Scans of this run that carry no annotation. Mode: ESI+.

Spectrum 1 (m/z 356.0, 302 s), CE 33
m/z = 197.0 338.2 321.3 337.6 303.2 195.1 161.1 320.1 285.2 339.2 179.1
intensity = 100.0 52.8 22.4 19.6 18.1 15.5 8.7 4.8 4.0 3.5 3.4

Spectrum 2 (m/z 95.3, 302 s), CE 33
m/z = 95.0 93.9
intensity = 100.0 52.9

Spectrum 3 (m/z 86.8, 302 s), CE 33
m/z = 86.9 69.1
intensity = 100.0 0.6

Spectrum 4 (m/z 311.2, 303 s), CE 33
m/z = 293.1 255.1 237.1
intensity = 100.0 47.8 32.3

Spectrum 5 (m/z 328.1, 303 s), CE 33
m/z = 293.2 275.4 311.2 310.3 309.4
intensity = 100.0 28.6 5.8 4.9 3.2

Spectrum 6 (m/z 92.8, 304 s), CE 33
m/z = 92.9 60.8 73.9 76.0
intensity = 100.0 11.8 0.8 0.5

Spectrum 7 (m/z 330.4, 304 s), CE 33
m/z = 312.4 294.2 276.2 313.4 293.5 295.2 311.2 277.3 106.0 286.4 101.9
intensity = 100.0 42.8 31.2 23.1 9.3 8.2 8.0 6.8 6.7 6.1 3.5

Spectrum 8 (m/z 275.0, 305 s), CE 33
m/z = 257.2 239.3 173.2 119.1 213.2 201.1 159.0 183.1 187.0 199.1 133.1 191.1 137.0 157.1 217.1 219.1 135.0 123.0 147.1 197.1 145.0 175.2
intensity = 100.0 33.5 21.4 13.7 13.1 10.6 10.2 9.6 9.5 9.3 9.3 8.7 8.1 7.9 7.4 7.2 6.9 6.8 6.0 6.0 5.9 5.9

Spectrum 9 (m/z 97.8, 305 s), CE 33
m/z = 98.0 68.9 55.0 69.9
intensity = 100.0 4.8 1.4 0.9

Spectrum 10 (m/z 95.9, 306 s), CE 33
m/z = 95.9 94.9
intensity = 100.0 23.9

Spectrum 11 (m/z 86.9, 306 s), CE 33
m/z = 86.8 69.0
intensity = 100.0 0.8

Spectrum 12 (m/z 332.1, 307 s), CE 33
m/z = 315.0 149.1 314.3
intensity = 100.0 15.1 11.6

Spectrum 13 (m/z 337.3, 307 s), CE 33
m/z = 319.3 277.3 318.2 269.3 305.2 250.5 301.0 290.0 159.0 283.3 329.1 247.4 291.0 300.2 302.4 304.6 320.5 293.3 127.1 165.0 287.1 125.0
intensity = 100.0 47.3 28.2 19.9 19.3 13.1 13.0 12.0 11.5 11.2 10.2 8.3 8.2 8.1 7.0 5.9 5.7 5.6 5.2 5.1 5.1 4.8

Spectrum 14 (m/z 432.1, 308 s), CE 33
m/z = 415.3
intensity = 100.0

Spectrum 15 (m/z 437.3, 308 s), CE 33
m/z = 303.2 419.1 304.2 407.5 209.2 420.3 243.2 377.2
intensity = 100.0 31.6 16.3 8.9 7.3 5.3 4.6 3.3

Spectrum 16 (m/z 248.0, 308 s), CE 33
m/z = 231.1
intensity = 100.0

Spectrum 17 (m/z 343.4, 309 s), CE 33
m/z = 325.3 326.4 245.2 189.1
intensity = 100.0 23.3 20.0 4.9

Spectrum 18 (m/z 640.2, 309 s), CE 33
m/z = 443.0 355.0 340.9 442.3 253.1 478.3
intensity = 100.0 10.8 9.8 8.7 7.9 3.6

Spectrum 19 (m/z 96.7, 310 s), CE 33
m/z = 95.9 96.9
intensity = 100.0 41.7

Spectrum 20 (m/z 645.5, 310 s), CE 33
m/z = 483.3 484.3 381.3
intensity = 100.0 22.3 3.6

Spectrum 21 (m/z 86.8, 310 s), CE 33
m/z = 86.9 85.9
intensity = 100.0 18.7

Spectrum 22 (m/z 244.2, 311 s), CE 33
m/z = 191.0 225.8 153.0 208.0 209.2 227.1 151.1
intensity = 100.0 31.8 16.7 10.9 6.4 5.4 3.2

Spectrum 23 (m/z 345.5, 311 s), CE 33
m/z = 327.3 328.3 247.1 326.5 309.3 313.3 298.8 219.1 303.3 311.5 192.6 312.4 284.3 302.5 310.2 273.3 263.1 316.9 211.0
intensity = 100.0 38.8 17.2 15.2 14.7 8.6 7.5 6.3 6.2 5.3 4.7 4.7 4.4 3.9 3.5 3.3 3.3 3.1 3.1

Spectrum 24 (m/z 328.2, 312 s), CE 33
m/z = 293.3 275.3 310.2 311.2 295.2 173.0 155.0 309.1 239.3 235.3 257.1 259.2 251.1 199.1 217.3
intensity = 100.0 42.0 27.6 25.4 16.6 14.7 11.2 10.9 9.5 9.5 6.2 4.4 3.5 3.4 3.2

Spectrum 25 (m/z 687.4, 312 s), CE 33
m/z = 483.4 484.5 381.2 395.4
intensity = 100.0 20.5 6.1 3.4

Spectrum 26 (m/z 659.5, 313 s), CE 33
m/z = 497.4 498.5 395.3
intensity = 100.0 22.6 6.1

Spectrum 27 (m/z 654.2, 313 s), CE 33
m/z = 457.1 456.4 355.1 253.1 492.1 354.5
intensity = 100.0 20.2 17.7 11.1 4.7 3.9

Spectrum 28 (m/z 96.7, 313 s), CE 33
m/z = 95.8 96.9
intensity = 100.0 31.9

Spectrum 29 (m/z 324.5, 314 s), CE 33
m/z = 306.4 305.6 100.0 287.3 288.3 307.3 304.9 221.2 280.3 113.0 261.3 244.3 286.2 239.4 262.4 235.3 243.4 220.1 258.3 259.2 250.2 263.4
intensity = 100.0 37.7 31.2 23.2 21.4 15.3 14.3 10.8 10.1 8.8 7.4 7.4 7.3 6.4 6.3 6.2 5.8 5.7 4.8 4.6 4.2 3.9

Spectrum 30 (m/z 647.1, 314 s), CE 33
m/z = 324.4 323.3 465.5
intensity = 100.0 96.2 9.1

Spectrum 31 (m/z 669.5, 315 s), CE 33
m/z = 346.4 345.4 347.5
intensity = 100.0 21.8 3.1

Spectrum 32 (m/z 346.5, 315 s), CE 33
m/z = 328.3 311.1 329.3 242.3 314.5 283.4 309.3 327.1 261.3 296.8 346.6 241.3 209.2 173.4 249.4 199.1 217.0 222.1 272.7 293.3 287.6 291.2
intensity = 100.0 72.2 56.3 30.8 22.9 21.9 18.4 15.5 14.5 13.7 12.9 11.5 9.7 8.8 8.4 7.7 6.7 6.5 5.7 5.7 5.4 5.4

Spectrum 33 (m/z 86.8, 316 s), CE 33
m/z = 87.0 85.9
intensity = 100.0 12.5

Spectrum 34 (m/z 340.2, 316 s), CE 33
m/z = 322.2 287.3 261.3 304.4 243.2 269.2 203.2 177.2 229.3 305.4 312.2 221.1 323.5 260.7 303.8 195.2
intensity = 100.0 56.0 29.7 24.8 18.6 12.9 8.9 5.8 5.3 5.3 5.2 5.0 4.4 4.2 4.1 3.8

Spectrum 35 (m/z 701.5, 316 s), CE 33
m/z = 497.4 498.4 395.3 683.3 599.4
intensity = 100.0 21.2 10.5 5.1 3.3

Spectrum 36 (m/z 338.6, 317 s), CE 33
m/z = 321.3 303.4 304.4 322.3 149.2 226.3 163.0 212.3 254.2 240.2 268.4 282.3 191.3 177.1 170.1 135.0 198.2 184.3 219.3
intensity = 100.0 67.7 15.4 14.4 6.9 6.4 6.1 6.0 6.0 5.7 5.4 5.1 4.2 4.1 4.1 4.0 3.8 3.5 3.2

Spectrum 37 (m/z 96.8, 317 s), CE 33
m/z = 96.8 55.0 68.9 90.9
intensity = 100.0 0.4 0.2 0.2

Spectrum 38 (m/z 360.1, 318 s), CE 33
m/z = 342.9 163.1 342.1
intensity = 100.0 21.7 8.7

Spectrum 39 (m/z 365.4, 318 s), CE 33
m/z = 243.1 244.2 319.4 333.4 237.1
intensity = 100.0 12.7 5.4 4.5 3.9

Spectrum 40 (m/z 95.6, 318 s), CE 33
m/z = 95.8 95.1
intensity = 100.0 31.6

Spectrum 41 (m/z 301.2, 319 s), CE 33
m/z = 245.1 283.2 246.2 255.2 170.9
intensity = 100.0 19.1 15.5 13.4 4.7

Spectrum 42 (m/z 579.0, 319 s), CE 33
m/z = 301.2
intensity = 100.0

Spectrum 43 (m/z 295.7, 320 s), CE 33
m/z = 277.3 227.0 232.8 278.2 137.1 250.9 276.3 259.3 263.3 241.3 193.2 253.3
intensity = 100.0 38.6 18.1 13.1 12.5 11.9 10.2 8.2 5.5 4.7 4.2 3.0

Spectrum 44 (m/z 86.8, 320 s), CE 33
m/z = 86.9 68.9 54.9
intensity = 100.0 0.3 0.1

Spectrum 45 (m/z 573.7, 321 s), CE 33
m/z = 541.4 555.6 556.7 293.2 504.5 505.5 540.5 542.5 301.3 294.3 537.4 383.5 311.4 554.6 485.5 317.2 513.4 552.8 538.5 336.5 527.5 384.5
intensity = 100.0 65.1 55.1 51.8 50.3 46.5 42.2 41.7 35.8 35.0 33.1 33.1 28.6 28.0 27.2 25.3 21.8 20.6 20.4 20.4 19.6 19.5

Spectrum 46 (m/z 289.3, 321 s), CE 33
m/z = 271.1 215.1 231.3 221.1 189.2 106.0 245.1 229.3
intensity = 100.0 7.1 5.1 4.0 3.7 3.5 3.4 3.2

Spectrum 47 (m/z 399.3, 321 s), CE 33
m/z = 299.2 199.0 300.3
intensity = 100.0 31.5 4.3

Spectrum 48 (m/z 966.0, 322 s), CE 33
m/z = 681.5 687.6 682.6 688.6 519.5 803.8 525.5
intensity = 100.0 43.2 30.2 10.9 7.9 7.9 3.1

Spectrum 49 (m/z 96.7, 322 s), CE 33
m/z = 95.9 96.9
intensity = 100.0 16.1

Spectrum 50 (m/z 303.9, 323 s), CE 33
m/z = 271.2 285.3 272.2 215.1 286.3 287.1 127.0 205.2 267.2 245.2 229.2 201.3 175.1 161.1 187.1
intensity = 100.0 18.6 13.0 9.1 6.4 6.3 5.5 5.4 5.0 4.2 4.1 3.5 3.4 3.3 3.0

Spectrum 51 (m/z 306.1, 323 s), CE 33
m/z = 289.2 271.3 288.2 287.2 269.3 273.3 229.2 259.3 261.2 231.3 247.0 215.1 243.1 227.2 205.3 163.1 175.2 245.3 217.2 133.1 147.1 263.2
intensity = 100.0 91.3 70.2 67.2 20.9 19.4 12.3 11.0 8.5 7.4 7.0 6.6 6.4 4.4 4.3 4.3 4.1 4.0 3.9 3.7 3.6 3.6

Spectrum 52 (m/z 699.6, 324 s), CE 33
m/z = 537.5 538.6 365.2 421.2
intensity = 100.0 26.8 6.4 3.6

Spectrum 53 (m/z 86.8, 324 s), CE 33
m/z = 86.9 85.9
intensity = 100.0 7.6

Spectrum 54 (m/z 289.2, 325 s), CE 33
m/z = 271.2 231.2 245.3 215.1 135.1 133.1 161.2 201.1 203.0 123.1 229.3 147.0 179.2
intensity = 100.0 32.5 9.8 7.5 5.7 5.4 4.7 3.7 3.7 3.5 3.2 3.1 3.0

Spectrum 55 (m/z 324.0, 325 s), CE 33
m/z = 306.3 305.2 100.0 288.4 280.4 291.2 221.3 261.3 277.1 307.3 295.3 113.0 262.3 286.2 207.3 217.3 244.3 235.4 287.4 239.2 128.1 229.3
intensity = 100.0 65.3 29.7 24.1 17.2 16.6 13.9 12.8 11.7 10.5 10.1 10.0 8.6 8.1 7.3 7.1 7.0 6.8 6.6 6.1 6.0 5.2

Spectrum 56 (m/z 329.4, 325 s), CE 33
m/z = 311.4 312.4 310.1
intensity = 100.0 24.9 3.5

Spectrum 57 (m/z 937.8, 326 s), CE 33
m/z = 681.5 659.5 682.6 660.6 775.8 519.5 497.4 776.8
intensity = 100.0 70.8 30.1 19.5 10.5 7.8 5.6 3.8

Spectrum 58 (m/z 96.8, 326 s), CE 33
m/z = 95.9 96.9
intensity = 100.0 15.2

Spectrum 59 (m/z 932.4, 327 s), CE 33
m/z = 287.1 895.9 591.5 877.8 573.7 647.6 288.1 631.7 913.8 613.6 896.8 485.3 912.7 615.7 627.5 651.6 603.9 313.4 795.8 465.5 335.2 914.9
intensity = 100.0 19.2 18.0 10.5 10.3 9.7 8.1 7.9 7.2 6.6 5.8 5.5 4.8 4.6 4.5 4.2 4.0 3.9 3.6 3.5 3.3 3.3

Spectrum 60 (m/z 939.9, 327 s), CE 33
m/z = 682.6 681.5 660.6 659.5 683.5 661.6 776.8 519.5 520.6 777.9 497.4 776.0 684.7
intensity = 100.0 64.2 53.0 36.4 24.3 14.0 11.0 4.6 3.8 3.8 3.7 3.6 3.3

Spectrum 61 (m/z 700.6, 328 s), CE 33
m/z = 539.5 429.4 683.4 357.4 681.4 430.4 365.4 682.4 333.3 421.3
intensity = 100.0 28.6 24.6 16.4 6.3 5.4 5.0 4.9 3.6 3.1

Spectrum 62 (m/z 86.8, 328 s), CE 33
m/z = 86.9 86.1
intensity = 100.0 11.1

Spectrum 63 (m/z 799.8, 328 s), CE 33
m/z = 521.4 519.4 520.4 522.6
intensity = 100.0 90.0 23.9 22.7

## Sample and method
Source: Nicotiana tabacum
Material: leaf
Method: LC-MS positive ion mode, Thermo LTQ
Strain: White Burley
Study: M-CMV infected Nicotiana tabacum
